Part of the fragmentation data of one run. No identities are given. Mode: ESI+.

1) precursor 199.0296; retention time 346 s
mz,intensity
125.0026,100
158.0030,47
106.9920,42
176.0135,29
97.0077,19
78.9972,4
148.0186,3
130.0079,2
121.1013,1

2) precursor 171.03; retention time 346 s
mz,intensity
148.0187,100
97.0078,76
130.0081,57
120.0238,45
78.9973,10
154.1228,7
102.0131,3
111.0442,3
109.1014,2
143.0397,1
153.0913,1
89.0712,1

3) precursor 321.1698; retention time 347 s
mz,intensity
321.1696,100
303.1591,42
257.1538,24
275.1644,19
285.1490,18
303.1233,18
119.0858,17
171.1175,15
159.1173,14
121.1013,14
173.0968,14
145.1015,14
157.1017,13
109.0650,13
187.1484,13
107.0857,13
261.1097,13
215.1436,12
187.1124,12
243.1381,12
261.1495,12
217.1228,12
229.1212,12
135.0807,12
173.1324,12
215.1079,12
175.1120,12
201.1281,11
95.0494,11
149.0963,11
159.0813,11
275.1286,11
121.0650,11
229.1591,11
161.0963,10
203.1066,10

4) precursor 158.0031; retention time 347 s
mz,intensity
125.0025,100
106.9919,49
97.0076,46
78.9972,11
148.0185,2
158.0029,2
130.0078,2
120.0236,1

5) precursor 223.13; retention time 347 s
mz,intensity
178.9715,100
194.9664,16
199.9968,9
223.1331,9
176.9810,9
163.1122,8
166.9715,7
205.1225,5
196.9820,4
167.0707,4
107.0856,3
150.9764,3
184.9820,2
121.1014,2
159.1170,2
149.0965,2
145.1015,2
163.0756,2
177.1276,2
156.9871,2
119.0858,2
165.0911,2
177.0912,2
125.0599,2
181.1229,2
187.1122,2
135.0808,2
194.9915,2
93.0701,2
125.0962,2
109.0648,1
135.1171,1
83.0858,1
131.0858,1
123.0805,1
205.0863,1

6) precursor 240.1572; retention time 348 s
mz,intensity
216.9686,100
240.1562,47
188.9733,46
206.9841,28
198.9575,21
86.0352,21
196.9622,17
214.9731,12
234.9787,12
180.1113,10
222.1202,7
222.1498,7
142.0974,6
217.0645,6
170.9621,6
186.9763,5
109.0645,4
134.1039,4
162.0998,4
184.1089,4
208.1324,2
179.1065,2
222.0549,2
138.0630,2
137.0955,2
93.0698,2
182.0887,2
95.0851,2
208.0997,2
137.0596,2
194.1527,2
109.1011,2
217.1014,2
124.0753,2
133.1004,2
105.0698,2

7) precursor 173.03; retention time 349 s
mz,intensity
150.0143,100
122.0193,67
132.0036,21
99.0033,12
173.0302,3
97.0077,3
145.0354,2
104.0086,2

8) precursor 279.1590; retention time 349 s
mz,intensity
279.1591,100
137.0599,33
261.1487,19
175.1120,17
101.0599,16
193.1228,15
165.0913,12
219.1383,12
177.0913,11
163.0755,10
109.0650,10
233.1536,10
205.0864,10
261.1123,9
223.0966,9
233.1173,9
99.0442,9
243.1382,8
159.1172,8
173.0968,8
201.1276,7
145.1015,7
215.1070,7
187.1118,7
159.0809,7
195.1022,7
219.1012,7
161.0964,7
107.0858,7
215.1434,7
105.0700,6
119.0858,6
109.1016,6
133.1012,6
135.0806,6
194.9902,6

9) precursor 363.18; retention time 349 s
mz,intensity
363.1800,100
345.1710,32
299.1641,23
327.1599,22
345.1337,22
317.1754,17
171.1169,16
123.0807,15
145.1015,14
257.1533,14
109.0649,14
163.1121,13
119.0856,12
107.0857,12
285.1490,12
159.1168,12
161.0964,12
93.0698,12
157.1013,12
187.1115,12
239.1427,12
211.1126,12
317.1385,12
229.1233,12
151.0756,11
271.1337,11
199.1121,11
299.1288,11
121.0650,11
95.0494,11
281.1535,11
135.0808,11
183.1174,11
225.1281,10
147.0807,10
105.0700,10

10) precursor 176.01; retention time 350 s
mz,intensity
125.0026,100
106.9920,39
97.0077,26
158.0031,23
176.0135,15
148.0186,8
166.0292,6
78.9972,5
130.0079,3
120.0237,2
138.0342,2

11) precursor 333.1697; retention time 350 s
mz,intensity
333.1700,100
315.1601,38
287.1645,31
241.1588,28
269.1546,28
213.1275,27
259.1335,25
315.1233,23
297.1487,23
241.1219,22
157.1017,21
271.1693,18
171.1168,18
287.1286,18
255.1373,17
227.1428,17
199.1127,16
133.1015,16
107.0859,16
185.1331,16
251.1256,16
185.0959,15
301.1147,15
159.0808,15
145.1017,14
149.0962,14
109.0649,14
93.0701,14
105.0700,14
215.1070,13
131.0859,13
161.0966,13
209.1173,13
95.0493,13
81.0701,13
227.1071,12

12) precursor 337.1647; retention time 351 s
mz,intensity
337.1641,100
319.1547,53
273.1488,35
301.1435,30
259.1339,27
291.1598,24
255.1376,24
157.1017,23
159.1170,23
217.1226,23
227.1434,21
145.1015,20
245.1533,20
231.1382,20
209.9775,20
305.1382,19
161.0965,19
319.1177,19
171.1175,19
107.0856,19
213.1280,18
277.1442,18
185.1329,17
231.1015,17
173.0963,17
109.0650,17
131.0856,17
95.0495,17
149.0967,17
187.1123,17
203.1073,17
135.0806,16
273.1129,16
245.1176,16
189.1274,16
83.0733,16

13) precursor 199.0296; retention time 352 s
mz,intensity
125.0026,100
158.0030,45
106.9920,43
176.0135,28
97.0077,19
78.9972,4
148.0186,3
130.0079,2

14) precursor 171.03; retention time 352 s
mz,intensity
148.0187,100
97.0078,78
130.0081,57
120.0238,47
78.9973,10
102.0131,3
111.0442,1
143.0398,1

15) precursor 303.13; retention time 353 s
mz,intensity
285.1232,100
257.1293,69
247.0968,51
285.1497,31
243.1130,27
151.0393,18
229.1360,12
243.1387,8
187.0755,6
257.1541,6
280.0859,6
217.0865,6
215.0830,6
212.1071,5
161.0962,5
205.0865,5
228.0878,4
219.1015,4
229.0975,4
157.1013,4
133.1016,4
197.1330,4
93.0701,4
225.1282,4
171.1170,4
285.0899,4
119.0859,4
239.1432,3
107.0857,3
131.0860,3
183.1172,3
267.1391,3
109.0650,3
81.0701,3
125.0599,3
143.0858,3

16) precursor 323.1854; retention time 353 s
mz,intensity
263.1645,100
305.1741,72
277.1800,51
323.1844,28
189.0914,25
109.0649,25
245.1541,23
161.0965,18
147.0806,14
305.1387,13
259.1335,13
151.0760,11
159.1170,11
227.1435,11
125.0599,11
95.0493,10
119.0857,10
171.1169,10
203.1071,10
203.1438,10
250.1559,10
133.1015,10
217.1227,9
159.0807,9
231.1383,9
185.1326,9
287.1640,9
277.1444,8
157.1018,8
259.1697,8
145.1014,8
105.0700,8
201.1275,8
249.1489,8
107.0857,8
177.0916,8

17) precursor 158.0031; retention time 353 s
mz,intensity
125.0025,100
106.9919,48
97.0076,47
78.9972,11
148.0185,3
158.0029,2
130.0078,2
120.0236,1

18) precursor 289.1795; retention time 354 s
mz,intensity
289.1807,100
233.1178,81
109.0650,39
271.1700,32
175.0017,20
145.1014,19
243.1005,19
189.0911,16
215.1062,16
119.0857,15
229.1585,15
203.1071,15
147.0806,14
187.1121,14
158.0607,14
173.0965,14
231.1385,13
171.1167,13
107.0856,13
95.0857,13
135.0806,13
81.0701,12
143.0859,12
161.0963,12
243.1367,11
271.1345,11
93.0701,10
149.0601,10
151.0763,10
131.0855,10
159.1171,9
105.0699,9
157.1012,9
266.1162,9
247.1703,9
95.0494,9

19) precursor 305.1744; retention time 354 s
mz,intensity
305.1753,100
287.1647,58
259.1703,34
259.1333,34
109.0652,30
163.0756,29
287.1284,29
245.1532,29
287.0842,28
151.0759,27
171.1171,26
269.1537,25
135.0809,25
161.0960,25
243.1376,23
157.1012,23
145.1015,23
227.1430,23
199.1117,22
133.1012,22
189.0908,22
173.1325,22
159.1168,22
107.0857,21
241.1589,21
97.0652,21
187.1129,21
241.1231,20
147.0811,20
217.1229,19
227.1080,19
203.1067,19
149.0967,18
231.1016,18
93.0700,18
273.1236,18

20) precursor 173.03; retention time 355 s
mz,intensity
150.0143,100
122.0194,66
132.0037,21
99.0034,12
173.0303,3
97.0077,3
145.0354,2
104.0086,2

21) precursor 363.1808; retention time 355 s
mz,intensity
363.1798,100
345.1698,42
299.1641,31
327.1595,27
317.1383,21
317.1754,21
173.0966,18
299.1276,17
257.1524,17
109.0649,16
105.0701,15
285.1484,15
225.1287,14
281.1536,14
257.1187,14
81.0701,14
230.1336,14
345.1338,14
145.1022,14
157.1019,14
229.1227,14
211.1119,14
135.0808,14
303.1595,13
239.1439,13
253.1598,13
121.1017,13
199.1122,13
243.1379,13
171.1171,13
119.0856,13
169.1015,12
159.0806,12
213.1271,12
121.0652,12
93.0700,12

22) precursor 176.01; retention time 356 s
mz,intensity
125.0026,100
106.9921,38
97.0077,26
158.0031,22
176.0136,15
148.0186,7
166.0293,6
78.9973,5
130.0079,3
120.0237,2
138.0342,2

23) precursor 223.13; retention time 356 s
mz,intensity
178.9715,100
205.0071,20
194.9664,16
163.1120,10
199.9969,10
176.9809,10
205.1227,9
223.1328,8
166.9715,7
167.0707,6
196.9820,5
107.0857,3
121.1013,3
150.9766,3
184.9822,3
177.1275,2
125.0601,2
163.0757,2
159.1171,2
149.0967,2
145.1015,2
177.0912,2
119.0858,2
156.9872,2
121.0649,2
135.0808,2
165.0912,2
135.1170,2
181.1231,2
123.0805,2
194.9910,2
93.0701,2
187.1126,2
204.9508,1
138.0187,1
149.0236,1

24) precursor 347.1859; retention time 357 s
mz,intensity
347.1858,100
329.1384,45
329.1751,45
301.1436,38
283.1373,28
255.1381,28
283.1651,27
107.0858,25
119.0859,23
227.1072,23
301.1802,22
157.1008,21
241.1234,20
311.1603,20
171.1171,19
311.1279,18
131.0859,18
199.1120,17
145.1012,17
209.1328,17
93.0701,17
161.0968,17
185.0963,17
95.0492,17
173.0966,17
81.0701,16
287.1283,15
105.0700,15
187.1122,15
213.1277,15
201.0914,14
315.1293,14
149.0600,14
203.1068,14
185.1331,14
269.1177,13

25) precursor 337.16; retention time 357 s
mz,intensity
337.1637,100
319.1547,48
273.1487,38
301.1429,36
109.0649,27
291.1582,27
231.1380,25
119.0858,22
171.1169,22
185.1326,22
305.1375,21
259.1340,21
133.1014,21
145.1014,20
319.1156,20
157.1015,20
245.1542,19
107.0856,19
159.1172,19
189.0911,19
255.1383,19
277.1443,19
95.0491,18
123.0809,17
105.0700,17
203.1068,17
173.0968,17
83.0494,17
161.0970,17
227.1433,17
213.1284,16
175.1127,16
151.0759,16
185.0964,15
187.1122,15
217.1221,15

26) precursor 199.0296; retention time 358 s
mz,intensity
125.0026,100
158.0030,45
106.9920,42
176.0135,28
97.0077,19
78.9972,4
148.0186,3
130.0078,2

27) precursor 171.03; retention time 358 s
mz,intensity
148.0186,100
97.0077,74
130.0081,56
120.0237,46
78.9973,9
102.0130,3
143.0397,1
111.0442,1

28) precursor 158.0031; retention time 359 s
mz,intensity
125.0025,100
106.9919,48
97.0076,46
78.9972,11
148.0185,3
158.0029,2
130.0078,2
120.0236,1

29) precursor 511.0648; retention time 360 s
mz,intensity
276.9722,100
150.0680,32
97.0109,13
151.0756,5
107.0494,5
105.0702,4
447.3479,4
229.1234,4
189.0911,4
107.0856,3
81.0700,3
201.0912,3
109.0652,3
135.0448,3
121.0649,3
119.0856,2
191.1058,2
93.0700,2
139.0758,2
261.9480,2
216.1151,2
175.0759,2
173.0964,2
202.0996,2
177.0910,2
79.0547,2
131.0859,2
95.0495,2
157.1014,2
137.0603,2
123.0809,1
203.1072,1
215.1080,1
429.1509,1
135.0805,1
159.0810,1

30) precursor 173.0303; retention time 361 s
mz,intensity
150.0144,100
122.0194,66
132.0037,20
99.0034,11
173.0303,3
97.0077,3
145.0355,2
104.0086,2
80.9927,1

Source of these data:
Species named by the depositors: Pseudonitzschia
Acquired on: Q-Exactive
Preparation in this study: Solid phase extraction (PPL) of water, eluted with methanol; reverse phase C18 LC-MS, Q Exactive, positive electrospray.
Run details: setting: coastal seawater site; extract: unfiltered; material: coastal seawater dissolved organic matter
Data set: Pseudonitzschia Metabolomes
Accession: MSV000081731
